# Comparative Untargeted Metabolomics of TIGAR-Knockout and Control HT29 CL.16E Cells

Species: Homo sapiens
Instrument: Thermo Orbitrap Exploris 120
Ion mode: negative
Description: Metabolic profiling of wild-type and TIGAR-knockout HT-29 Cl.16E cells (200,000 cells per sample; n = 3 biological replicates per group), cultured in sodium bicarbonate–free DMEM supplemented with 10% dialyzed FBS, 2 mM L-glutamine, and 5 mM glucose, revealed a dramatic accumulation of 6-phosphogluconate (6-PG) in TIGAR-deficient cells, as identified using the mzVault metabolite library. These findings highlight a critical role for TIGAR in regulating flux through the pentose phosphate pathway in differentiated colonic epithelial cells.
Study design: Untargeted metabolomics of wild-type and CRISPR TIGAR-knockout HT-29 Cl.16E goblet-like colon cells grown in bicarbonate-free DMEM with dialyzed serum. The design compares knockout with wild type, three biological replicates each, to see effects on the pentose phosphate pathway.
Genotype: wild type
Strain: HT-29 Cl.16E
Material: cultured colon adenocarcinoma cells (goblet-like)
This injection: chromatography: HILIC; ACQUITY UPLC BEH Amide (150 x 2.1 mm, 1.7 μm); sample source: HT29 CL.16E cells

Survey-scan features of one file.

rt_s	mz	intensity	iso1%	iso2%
221	239.0037	1.4e6	-	-
221	351.0538	1.4e6	-	-
221	176.9861	1.2e6	-	-
221	658.0232	9.2e5	-	-
221	349.0567	3.4e6	-	-
221	125.0164	2.6e6	-	-
221	227.9606	2.3e6	-	-
221	116.0506	1.9e6	-	-
221	491.1701	8.8e5	-	-
221	257.0780	8.3e5	-	-
221	121.0295	7.2e5	-	-
221	270.1098	6.4e5	-	-
221	171.0412	5.2e5	-	-
221	583.0328	5.0e5	-	-
221	382.9946	1.9e6	-	-
221	150.0174	1.4e6	-	-
221	295.0339	1.2e6	-	-
221	306.0831	1.1e6	-	-
221	96.9697	7.8e5	-	-
221	125.9004	5.5e5	-	-
221	393.1330	5.3e5	-	-
221	430.0842	5.2e5	-	-
221	206.0492	4.8e5	-	-
222	185.9940	1.5e6	-	-
222	384.9906	1.1e6	-	-
222	203.0673	8.2e5	-	-
222	162.9580	5.2e6	-	-
222	102.0197	7.1e5	-	-
222	288.1203	5.8e6	15	-
222	321.0639	1.9e6	-	-
222	272.0348	1.5e6	-	-
222	132.0303	1.5e6	-	-
222	168.9813	1.2e6	-	-
222	449.0804	8.4e5	-	-
222	365.0308	7.4e5	-	-
222	270.0733	6.9e5	-	-
222	350.0601	6.9e5	-	-
222	389.0756	6.8e5	-	-
222	319.0163	5.5e5	-	-
222	464.0799	5.5e5	-	-
222	137.0357	5.3e5	-	-
222	399.1071	4.7e5	-	-
222	469.1414	8.2e5	-	-
222	103.9990	8.0e5	-	-
222	419.1699	6.1e5	-	-
222	314.0833	5.9e5	-	-
222	113.0245	5.8e5	-	-
222	96.9774	5.1e5	-	-
222	91.0221	4.8e5	-	-
223	72.0091	6.4e6	-	-
223	332.0924	3.3e6	16	-
223	163.0595	2.7e6	-	-
223	135.9452	2.4e6	-	-
223	136.8918	1.0e6	-	-
223	309.1013	9.1e5	-	-
223	215.0141	8.3e5	-	-
223	187.0612	5.9e5	-	-
223	147.0300	5.2e5	-	-
223	419.0544	3.8e6	21	62
223	134.8947	2.4e6	-	-
223	213.0172	2.2e6	-	-
223	255.9915	1.6e6	-	-
223	208.9347	8.9e5	-	-
223	252.0185	7.1e5	-	-
223	159.0300	6.4e5	-	-
223	201.0401	5.2e5	-	-
223	250.9816	4.9e5	-	-
223	89.0244	4.8e6	-	-
223	162.0422	4.1e6	-	-
223	87.0088	2.2e6	-	-
223	200.0362	1.8e6	-	-
223	376.0801	1.5e6	20	40
223	296.1254	5.7e5	-	-
223	131.0350	5.2e5	-	-
224	149.0456	3.0e6	-	-
224	72.9931	2.7e6	-	-
224	212.0678	1.6e6	-	-
224	314.1360	4.7e5	-	-
224	128.0356	5.9e6	-	-
224	111.0201	2.4e6	-	-
224	112.9612	2.1e6	-	-
224	304.0723	1.4e6	-	-
224	226.0834	1.3e6	-	-
224	214.0292	3.2e6	9	-
224	355.1618	1.2e6	-	-
224	221.0667	9.2e5	-	-
224	422.0550	5.2e5	-	-
224	130.0146	5.1e5	-	-
224	322.1410	4.8e5	-	-
224	434.2143	4.8e5	-	-
224	154.9656	3.3e6	-	-
224	96.9601	9.8e5	-	-
224	244.0940	5.3e5	-	-
225	162.9579	5.4e6	-	-
225	287.0522	4.6e6	11	-
225	119.0170	4.5e6	-	-
225	111.0200	4.4e6	-	-
225	112.0517	1.4e6	-	-
225	291.0487	5.7e5	-	-
225	510.0832	5.6e5	-	-
225	72.9931	2.4e6	-	-
225	537.0845	1.1e6	22	-
225	243.0623	1.1e6	-	-
225	80.9651	7.2e5	-	-
225	352.0564	4.7e5	-	-
225	180.0779	4.1e6	11	-
225	149.0357	1.5e6	-	-
225	256.0398	1.5e6	-	-
225	580.1139	1.3e6	16	-
225	113.0357	1.3e6	-	-
225	579.1298	1.1e6	-	-
225	332.0448	9.5e5	-	-
225	153.0670	8.7e5	-	-
225	137.0721	8.4e5	-	-
225	152.5165	8.0e5	-	-
225	112.0057	7.1e5	-	-
225	168.9925	6.2e5	-	-
225	273.0617	6.1e5	-	-
225	97.0407	4.9e5	-	-
225	333.0395	4.9e5	-	-
225	139.0513	4.9e5	-	-
225	260.0163	4.9e5	-	-
225	279.0294	4.8e5	-	-
225	203.0674	5.7e6	11	-
225	125.0357	2.4e6	-	-
225	325.0380	1.4e6	-	-
225	152.9959	1.0e6	-	-
225	242.0783	9.2e5	-	-
225	200.0389	8.4e5	-	-
225	181.0619	8.0e5	-	-
225	143.0463	7.1e5	-	-
225	484.7771	6.3e5	71	-
225	246.0496	5.3e5	-	-
225	347.0192	4.8e5	-	-
226	295.0243	3.3e6	11	-
226	89.0244	3.2e6	-	-
226	328.0236	1.1e6	-	-
226	326.0221	9.9e5	-	-
226	259.0130	5.9e6	-	-
226	250.0391	8.5e5	-	-
226	517.0712	5.3e5	-	-
226	165.0670	4.9e5	-	-
226	601.3279	2.3e6	27	-
226	258.1096	1.2e6	-	-
226	312.0298	5.4e5	-	-
226	581.0978	5.3e5	-	-
226	256.0592	7.3e5	-	-
226	173.0568	6.8e5	-	-
227	164.9550	1.8e6	-	-
227	136.9646	1.1e6	-	-
227	100.0040	6.5e5	-	-
227	538.0684	6.1e5	-	-
227	334.0352	1.1e6	-	-
227	187.0724	8.5e5	-	-
227	298.0700	7.2e5	-	-
227	119.0170	4.7e6	-	-
227	200.0392	5.2e5	-	-
228	193.9860	9.5e5	-	-
228	133.0143	5.2e5	-	-
228	97.0043	6.7e5	-	-
228	157.0367	2.2e6	-	-
228	252.0626	5.5e5	-	-
228	112.9612	2.0e6	-	-
228	223.0395	5.9e5	-	-
229	112.0517	1.3e6	-	-
229	183.0663	5.0e5	-	-
229	185.0568	1.6e6	-	-
229	239.9618	1.2e6	-	-
229	142.0510	4.9e5	-	-
229	504.0864	3.4e6	17	9
229	136.0074	7.2e5	-	-
229	215.1038	5.2e5	-	-
229	171.0663	3.0e6	10	-
229	127.0765	1.0e6	-	-
230	112.9611	2.0e6	-	-
230	116.0353	7.2e5	-	-
230	98.0247	9.7e5	-	-
230	154.9474	7.1e5	-	-
231	242.0436	1.1e6	-	-
231	243.0276	1.1e6	-	-
231	194.9059	8.0e5	-	-
231	119.0170	4.9e6	-	-
231	245.0239	5.8e5	-	-
232	89.0244	2.2e6	-	-
232	112.0517	1.3e6	-	-
232	329.0063	9.0e5	-	-
232	134.0473	8.8e5	-	-
232	540.0840	1.4e6	21	-
232	153.0084	8.7e5	-	-
232	256.0398	6.0e5	-	-
232	80.9651	5.8e5	-	-
232	164.9550	1.9e6	-	-
232	516.0864	7.3e5	-	-
232	352.0450	6.2e6	12	3
232	329.0927	6.9e5	-	-
232	370.1615	5.6e5	-	-
233	164.9550	2.1e6	-	-
233	519.0862	2.8e6	14	12
234	215.0674	1.9e6	8	-
234	187.0976	1.6e6	12	-
